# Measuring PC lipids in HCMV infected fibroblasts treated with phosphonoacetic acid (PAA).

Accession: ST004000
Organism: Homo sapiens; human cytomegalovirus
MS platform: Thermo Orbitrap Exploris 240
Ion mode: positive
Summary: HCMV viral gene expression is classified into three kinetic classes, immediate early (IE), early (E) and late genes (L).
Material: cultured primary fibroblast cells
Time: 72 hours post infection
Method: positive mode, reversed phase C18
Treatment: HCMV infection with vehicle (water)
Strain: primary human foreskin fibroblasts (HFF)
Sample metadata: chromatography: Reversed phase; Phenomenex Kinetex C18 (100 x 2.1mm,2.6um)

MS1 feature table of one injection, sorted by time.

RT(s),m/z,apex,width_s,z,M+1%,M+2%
541,1035.8205,1.8e5,4,1,82,-
541,777.6553,1.6e5,19,-,-,-
541,623.5605,1.0e5,5,-,-,-
541,686.4394,1.0e5,13,-,-,-
541,520.5084,6.7e4,10,-,-,-
541,488.8724,6.0e4,6,-,-,-
542,802.6674,5.7e5,18,1,56,-
542,894.6941,3.9e5,24,1,51,-
542,690.6031,2.2e5,6,1,54,-
542,719.7388,1.8e5,4,-,-,-
542,597.6121,8.1e4,24,-,-,-
542,768.5507,7.9e4,12,-,-,-
542,690.6380,7.7e4,10,-,-,-
542,567.5724,6.2e4,23,-,-,-
543,632.6342,5.9e5,4,1,60,-
543,829.7158,3.7e5,13,1,52,-
543,786.6368,3.6e5,8,1,46,-
543,672.6264,3.6e5,4,1,38,-
543,733.7548,2.0e5,6,-,-,-
543,774.6967,1.3e5,7,-,-,-
543,592.4567,9.4e4,10,-,-,-
543,695.5586,8.8e4,6,-,-,-
543,971.6396,8.1e4,11,-,-,-
543,749.6247,6.0e4,13,-,-,-
544,658.6106,4.9e5,5,1,46,-
544,941.8487,4.7e5,5,1,58,25
544,723.7331,3.9e5,5,1,63,-
544,709.7179,3.7e5,5,1,60,-
544,878.6855,2.7e5,4,-,-,-
544,927.8330,2.2e5,5,1,85,-
544,913.8174,1.9e5,5,1,61,-
544,695.7020,1.8e5,5,-,-,-
544,696.7053,1.4e5,4,-,-,-
544,808.6186,1.3e5,7,1,69,-
544,682.4866,1.1e5,15,-,-,-
544,850.6101,8.4e4,12,-,-,-
544,792.5664,8.1e4,7,-,-,-
544,629.5502,7.3e4,15,-,-,-
544,844.6052,7.3e4,16,-,-,-
544,622.6127,6.5e4,8,-,-,-
545,737.7493,7.0e5,5,1,61,17
545,899.8023,4.1e5,5,1,52,-
545,680.6660,1.4e5,4,-,-,-
545,804.6748,1.3e5,17,-,-,-
545,485.4675,8.7e4,11,-,-,-
545,773.6251,6.3e4,6,-,-,-
546,607.5656,8.2e4,6,-,-,-
547,844.6790,7.0e5,14,1,53,-
547,684.6283,2.6e5,8,1,58,-
547,888.7264,1.5e5,4,-,-,-
547,708.6283,1.5e5,4,-,-,-
547,590.4780,9.1e4,18,-,-,-
547,646.5765,7.2e4,12,-,-,-
547,614.5348,6.2e4,11,-,-,-
548,666.6030,4.6e5,8,1,50,-
548,644.6333,4.1e5,5,1,44,-
548,841.7147,3.5e5,6,-,-,-
548,763.7649,3.4e5,5,1,41,-
548,671.5583,2.8e5,8,1,43,-
548,812.6524,2.6e5,7,1,48,-
548,722.6658,1.9e5,8,1,49,-
548,834.6357,8.7e4,6,-,-,-
548,678.6031,8.1e4,4,-,-,-
548,642.5664,6.9e4,9,-,-,-
548,394.3467,6.8e4,11,-,-,-
548,851.6144,6.2e4,7,-,-,-
548,804.6045,6.1e4,10,-,-,-
548,313.1435,6.1e4,11,-,-,-
549,852.6831,3.7e5,18,1,55,-
549,750.6978,2.9e5,7,1,55,-
549,708.6503,2.9e5,7,1,37,-
549,892.6778,2.1e5,14,-,-,-
549,736.6807,1.6e5,8,1,59,-
549,621.6294,1.2e5,5,-,-,-
549,612.1826,7.3e4,23,-,-,-
549,873.7041,6.9e4,10,-,-,-
549,687.5322,6.2e4,9,-,-,-
549,708.4936,5.9e4,10,-,-,-
550,625.6439,1.5e5,11,-,-,-
550,846.6821,1.2e5,23,-,-,-
550,206.1903,8.0e4,16,-,-,-
550,1070.7567,7.5e4,6,-,-,-
550,546.4517,7.0e4,17,-,-,-
550,665.5690,6.9e4,8,-,-,-
550,443.2197,6.9e4,10,-,-,-
551,828.6829,4.1e5,17,1,61,16
551,431.2376,1.3e5,88,-,-,-
551,240.2322,7.9e4,108,-,-,-
552,518.3838,1.3e5,23,-,-,-
552,424.8969,8.8e4,17,-,-,-
552,544.1378,6.0e4,10,-,-,-
552,488.8723,5.9e4,7,-,-,-
553,1030.8054,1.6e5,6,-,-,-
553,933.2709,1.1e5,5,-,-,-
553,239.2249,9.5e4,12,-,-,-
553,1010.6010,9.3e4,7,-,-,-
553,864.6252,8.4e4,15,-,-,-
553,444.4044,6.0e4,7,-,-,-
554,236.1726,7.7e4,18,-,-,-
555,852.6452,4.6e5,6,1,59,-
555,897.7134,3.1e5,21,-,-,-
555,874.6237,2.3e5,5,-,-,-
555,318.2444,8.3e4,34,-,-,-
555,213.2042,6.8e4,27,-,-,-
555,311.2342,6.7e4,11,-,-,-
555,468.3889,6.5e4,12,-,-,-
555,902.6900,6.4e4,10,-,-,-
555,512.4154,6.1e4,13,-,-,-
556,879.7030,1.9e5,15,-,-,-
556,856.6788,7.2e5,6,1,51,-
556,920.7101,5.4e5,12,-,-,-
556,878.6615,2.7e5,6,1,57,-
556,718.5747,7.6e4,17,-,-,-
556,306.2903,7.5e4,25,-,-,-
556,700.2533,7.2e4,8,-,-,-
557,1322.2630,6.8e5,4,1,106,-
557,1301.2856,4.0e5,4,-,-,-
557,765.7444,3.2e5,6,1,63,-
557,614.6231,1.8e5,6,-,-,-
557,1056.8200,1.4e5,11,1,91,-
557,980.2779,1.1e5,8,-,-,-
557,944.7110,7.5e4,16,-,-,-
557,788.5443,7.4e4,8,-,-,-
557,210.1852,6.6e4,13,-,-,-
558,878.6995,2.9e5,17,-,-,-
558,526.4310,1.3e5,13,-,-,-
558,546.4516,1.3e5,13,-,-,-
558,425.4464,1.2e5,12,-,-,-
558,467.3828,1.1e5,8,-,-,-
558,550.4098,1.1e5,22,-,-,-
558,251.1640,9.3e4,15,-,-,-
558,787.5541,7.5e4,10,-,-,-
558,640.6622,7.4e4,13,-,-,-
558,217.1071,7.1e4,36,-,-,-
559,843.7313,4.9e5,14,1,55,18
559,822.6730,2.8e5,21,1,44,-
559,865.7135,8.0e4,12,-,-,-
559,720.5895,7.5e4,16,-,-,-
560,896.7097,4.8e5,20,-,-,-
560,749.7498,3.9e5,5,1,65,-
560,735.7338,3.9e5,6,1,59,-
560,871.6473,2.4e5,8,-,-,-
560,625.6432,1.5e5,30,-,-,-
560,205.0859,9.5e4,7,-,-,-
560,536.1654,9.5e4,36,-,-,-
560,574.4461,6.4e4,23,-,-,-
561,763.7650,5.5e5,5,1,59,-
561,720.6975,2.4e5,4,1,53,-
561,921.7136,2.1e5,18,-,-,-
561,714.6163,1.5e5,5,-,-,-
561,670.5975,1.3e5,6,-,-,-
561,712.6453,9.6e4,5,-,-,-
561,443.2197,9.4e4,6,-,-,-
561,703.5746,8.4e4,28,-,-,-
561,818.5886,6.0e4,12,-,-,-
562,692.6183,1.5e5,8,-,-,-
562,289.2097,1.4e5,65,-,-,-
562,846.6221,7.7e4,5,-,-,-
563,669.6162,1.7e5,7,-,-,-
563,341.3050,1.7e5,6,-,-,-
563,885.7137,1.1e5,14,-,-,-
564,698.6656,7.8e5,5,1,47,-
564,712.6814,5.0e5,5,1,56,-
564,663.5325,2.8e5,4,1,39,-
564,1037.8354,1.6e5,5,-,-,-
564,946.7250,1.1e5,43,1,65,-
564,900.6712,7.9e4,8,-,-,-
564,453.4774,6.3e4,9,-,-,-
565,855.7027,1.2e5,22,-,-,-
565,759.5725,9.3e4,23,-,-,-
565,842.7199,6.8e4,9,-,-,-
565,438.3786,6.4e4,14,-,-,-
566,634.6495,8.0e5,5,1,40,-
566,735.7702,2.7e5,5,-,-,-
566,668.6184,1.9e5,8,-,-,-
566,884.7098,1.5e5,16,-,-,-
566,661.6170,1.1e5,21,-,-,-
566,424.8969,1.0e5,50,-,-,-
566,816.6472,6.8e4,13,-,-,-
566,812.6147,6.0e4,15,-,-,-
567,753.7802,2.6e5,5,1,47,-
567,721.7540,2.2e5,4,1,41,-
567,592.4573,9.2e4,13,-,-,-
568,674.6424,2.1e5,4,-,-,-
568,739.7639,1.4e5,5,-,-,-
568,673.5744,1.1e5,4,-,-,-
568,744.5533,7.5e4,39,-,-,-
568,752.7136,7.5e4,6,-,-,-
568,796.6199,5.9e4,12,-,-,-
569,367.3359,2.2e5,6,-,-,-
569,684.6292,1.9e5,6,1,41,-
569,854.6984,1.7e5,29,-,-,-
569,689.5841,1.1e5,5,-,-,-
569,726.6759,8.4e4,6,-,-,-
569,779.5930,6.9e4,12,-,-,-
570,678.6756,1.9e5,4,1,48,-
570,660.6652,1.7e5,4,-,-,-
570,236.1726,9.9e4,16,-,-,-
570,908.2577,7.5e4,11,-,-,-
570,1075.7136,6.4e4,9,-,-,-
